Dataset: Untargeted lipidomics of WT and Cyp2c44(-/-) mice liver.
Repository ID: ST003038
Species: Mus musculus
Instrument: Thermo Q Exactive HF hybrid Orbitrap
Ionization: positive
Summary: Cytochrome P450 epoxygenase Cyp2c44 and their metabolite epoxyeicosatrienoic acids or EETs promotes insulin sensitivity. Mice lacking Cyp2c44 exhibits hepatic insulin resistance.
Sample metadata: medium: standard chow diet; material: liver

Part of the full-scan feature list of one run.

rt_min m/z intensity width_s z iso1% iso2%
0.03 214.0892 5.3e7 34 1 11 4
0.50 283.2627 2.9e7 33 1 20 2
0.50 281.2472 2.5e7 34 1 19 -
0.50 257.2472 1.9e7 27 1 17 2
0.50 300.2892 1.1e7 33 1 19 -
0.50 203.1791 1.1e7 33 1 19 -
0.50 255.2315 1.1e7 34 - - -
0.50 263.2366 1.1e7 34 - - -
1.32 430.9133 3.9e7 8 1 7 3
1.32 498.9005 2.7e7 8 1 9 3
1.32 566.8885 2.0e7 8 1 10 4
1.32 634.8768 1.4e7 8 1 10 4
1.32 265.1117 1.4e7 8 1 12 4
1.32 702.8645 1.1e7 6 1 11 5
1.33 226.9514 1.1e8 8 1 3 1
1.33 362.9261 4.4e7 8 1 6 2
1.33 294.9389 3.1e7 8 1 5 2
1.33 242.9254 1.6e7 8 1 4 7
1.39 229.2023 4.1e7 13 1 11 -
1.45 277.1635 2.1e7 10 1 10 5
1.45 255.1815 2.0e7 10 1 14 -
1.45 273.2285 1.7e7 13 1 14 -
1.48 260.1493 2.2e7 11 1 13 -
1.48 290.1597 2.1e7 11 1 16 -
1.49 274.1648 4.9e7 9 1 14 -
1.49 272.1493 2.3e7 10 1 15 -
1.49 336.2016 2.2e7 11 1 17 -
1.49 332.1703 1.9e7 11 1 16 -
1.51 332.2066 1.6e7 13 1 18 -
1.51 346.1857 1.1e7 15 1 18 -
1.52 262.1648 2.0e7 10 1 12 -
1.52 227.1277 1.1e7 11 1 13 -
1.54 244.1543 1.9e7 9 1 14 -
1.54 302.1597 1.4e7 11 1 15 -
1.56 318.1910 5.4e7 9 1 17 2
1.56 390.2119 1.1e7 21 - - -
1.59 374.2170 1.9e7 18 1 20 -
1.61 348.2014 2.8e7 9 1 19 -
1.61 320.2066 2.4e7 10 1 17 -
1.61 316.1754 1.8e7 13 1 16 -
1.61 330.1910 1.2e7 14 1 19 -
1.62 306.1909 1.1e7 14 1 16 -
1.63 392.2275 3.8e7 9 1 21 -
1.63 258.1699 1.5e7 7 1 14 -
1.64 408.2224 1.5e7 10 1 21 -
1.66 288.1804 2.7e7 11 1 15 -
1.66 376.1962 1.2e7 16 1 17 -
1.67 334.1858 8.4e7 7 1 16 2
1.67 360.2378 1.1e7 25 1 18 -
1.68 246.1698 1.8e8 5 1 13 1
1.68 229.1433 1.2e8 5 1 13 -
1.68 211.1326 6.4e7 5 1 13 -
1.68 364.2326 1.3e7 8 1 20 -
1.70 300.1804 1.2e7 7 1 18 -
1.71 360.2013 1.4e7 20 1 17 -
1.73 302.1961 3.6e7 6 1 17 -
1.74 322.1859 2.1e7 6 1 16 -
1.74 358.2221 1.3e7 23 1 20 -
1.75 304.1754 3.4e7 9 1 15 -
1.79 380.2276 4.9e7 7 1 20 3
1.79 376.2327 2.6e7 14 1 20 -
1.79 288.2168 1.9e7 5 1 16 -
1.79 271.1903 1.8e7 5 1 15 -
1.85 274.2012 1.4e7 5 1 14 -
1.85 402.2482 1.4e7 33 1 22 -
1.87 318.1911 4.8e7 8 1 18 2
1.88 346.2222 1.8e7 9 1 20 -
1.89 420.2588 1.9e7 10 1 22 -
1.91 436.2537 1.3e7 30 1 25 -
1.93 255.1590 1.1e7 6 1 15 -
1.96 404.2065 3.7e7 4 1 24 -
1.96 387.1799 1.6e7 4 1 23 -
1.99 362.2172 4.7e7 13 1 19 2
1.99 418.2432 2.1e7 11 1 22 -
2.02 452.2486 2.0e7 8 1 22 -
2.03 288.2897 1.6e7 3 1 19 -
2.03 274.2740 1.5e7 3 - - -
2.03 400.2691 1.2e7 5 1 22 -
2.08 255.1954 2.0e7 7 1 16 -
2.11 378.2120 6.1e7 7 1 19 3
2.43 378.2121 5.7e7 7 1 19 -
2.54 288.2897 1.9e7 18 1 20 -
2.58 362.2173 1.6e7 7 1 19 -
3.04 297.2426 1.8e7 9 1 20 2
3.29 542.3236 1.1e7 8 1 30 5
3.40 294.2065 5.8e7 8 1 18 2
3.62 293.1748 1.7e7 7 1 19 -
3.62 518.3237 1.5e7 10 1 29 5
3.81 468.3082 1.2e7 6 1 24 5
3.82 494.3238 1.1e7 6 1 26 5
3.86 269.2475 3.5e7 6 1 18 2
3.86 286.2741 1.6e7 7 1 19 -
3.91 295.2266 1.9e7 6 1 21 2
3.95 590.3209 2.0e7 7 1 35 7
3.95 353.2319 1.6e7 7 1 22 3
3.96 568.3394 7.6e8 6 1 33 7
3.96 1135.6710 2.9e7 5 1 65 24
4.02 275.2005 3.3e7 6 1 19 2
4.09 526.2919 3.4e8 7 1 30 6
4.09 1051.5788 1.6e7 7 1 60 21
4.11 494.3233 9.0e7 6 1 27 5
4.15 544.3386 4.3e8 6 1 31 6
4.15 295.2265 1.7e7 7 1 20 -
4.18 568.3393 2.9e8 6 1 33 7
4.24 452.2765 1.5e7 5 1 22 4
4.24 542.3206 1.3e7 6 1 29 -
4.26 520.3389 7.0e8 6 1 29 5
4.26 1039.6728 2.6e7 5 1 58 20
4.29 526.2914 1.6e8 6 1 31 6
4.29 502.2923 1.3e8 8 1 28 5
4.29 303.2317 1.1e7 12 1 23 3
4.36 570.3554 3.0e7 5 1 33 6
4.38 544.3391 1.7e8 5 1 31 6
4.40 478.2924 6.2e7 7 1 25 5
4.40 424.3418 1.1e7 5 1 27 -
4.42 339.2894 1.8e7 5 1 24 -
4.43 356.3159 1.6e7 7 1 23 -
4.51 502.2924 7.2e7 6 1 29 5
4.51 528.3071 1.5e7 6 1 31 6
4.52 520.3389 4.5e8 6 1 29 5
4.52 1039.6731 1.1e7 4 1 58 22
4.54 390.3363 1.1e7 6 1 28 -
4.58 482.3237 4.8e7 6 1 26 5
4.60 300.2898 4.5e7 11 1 19 2
4.65 478.2926 5.1e7 7 1 26 5
4.67 366.3366 6.1e7 6 1 25 3
4.69 722.5063 1.3e7 8 1 43 11
4.71 546.3550 1.0e8 5 1 31 6
4.73 678.4801 1.9e7 8 1 40 11
4.78 634.4537 2.3e7 7 1 37 9
4.81 590.4267 2.6e7 7 1 35 8
4.83 508.3393 1.4e7 8 1 29 5
4.85 546.3995 2.4e7 7 1 32 6
4.89 502.3735 2.0e7 8 1 31 5
4.92 458.3473 1.3e7 7 1 29 4
4.94 546.3548 3.4e7 5 1 31 6
4.97 496.3391 3.8e8 5 1 27 5
5.06 400.3422 1.2e7 6 1 25 -
5.08 309.2426 2.4e7 4 1 22 -
5.14 454.2926 4.0e7 5 1 24 4
5.17 311.2944 4.3e7 5 1 22 2
5.17 328.3210 3.1e7 5 1 21 -
5.17 529.3982 1.4e7 4 1 30 6
5.20 522.3544 3.3e8 5 1 29 6
5.22 1017.6881 2.6e7 4 1 57 19
5.25 496.3387 2.8e9 6 1 27 5
5.25 991.6724 3.6e8 4 1 52 17
5.28 496.3059 3.2e7 6 1 25 -
5.29 496.3709 2.8e7 7 1 28 -
5.29 342.3363 2.8e7 6 1 24 -
5.29 303.2316 1.4e7 6 1 22 -
5.33 518.3206 2.1e7 4 1 27 -
5.34 580.3606 1.8e8 6 1 31 7
5.36 502.3151 5.1e7 3 1 32 7
5.36 668.4139 3.7e7 5 1 35 8
5.36 480.3077 2.5e7 5 1 26 -
5.36 485.2892 1.1e7 3 1 30 -
5.37 682.4297 1.6e7 5 1 36 8
5.39 454.2921 6.9e8 7 1 24 4
5.39 907.5798 5.3e7 5 1 53 15
5.39 847.4834 4.6e7 5 1 49 19
5.40 529.3979 1.5e8 5 1 29 6
5.42 368.3519 6.7e7 5 1 24 3
5.42 975.6414 2.3e7 5 1 51 17
5.43 522.3545 7.8e8 6 1 29 5
5.43 594.3763 5.6e7 9 1 33 7
5.43 1043.7040 2.0e7 4 1 60 19
5.43 548.3697 1.4e7 4 1 29 7
5.47 538.3129 3.6e7 7 1 29 6
5.49 606.3760 2.1e7 6 1 34 -
5.49 626.3674 1.1e7 5 1 32 7
5.50 398.3627 2.1e7 4 1 26 -
5.50 381.3362 1.4e7 4 1 27 -
5.53 708.4458 2.5e7 7 1 39 13
5.53 487.3515 1.3e7 5 1 29 5
5.57 480.3079 4.2e8 5 1 26 5
5.57 959.6102 2.1e7 5 1 54 18
5.62 259.2057 2.4e7 6 1 19 -
5.62 622.3726 1.4e7 9 1 32 -
5.62 564.3298 1.1e7 6 1 31 -
5.63 608.3925 1.2e7 5 1 33 6
5.65 548.3706 3.2e7 5 1 33 6
5.68 510.3552 9.6e7 5 1 28 5
5.68 622.4089 1.4e7 5 1 34 6
5.70 654.3332 2.5e7 4 1 38 8
5.72 646.4092 2.5e7 5 1 38 -
5.73 532.3370 2.0e7 3 1 28 -
5.73 668.3908 1.3e7 3 1 39 29
5.75 504.3423 1.2e8 3 1 27 4
5.75 482.3605 9.9e7 4 1 27 5
5.75 658.4102 1.3e7 4 1 36 -
5.76 636.4060 1.1e7 4 1 37 -
5.82 510.3548 3.2e8 4 1 28 5
5.82 601.3349 2.8e7 5 1 30 7
5.82 583.3243 1.2e7 5 1 32 -
5.82 618.3620 1.1e7 5 1 33 -
5.86 526.3135 2.4e7 5 1 27 6
5.88 508.3762 5.7e7 5 1 30 -
5.88 636.4269 1.1e7 6 1 36 9
5.89 530.3580 2.8e7 3 1 29 -
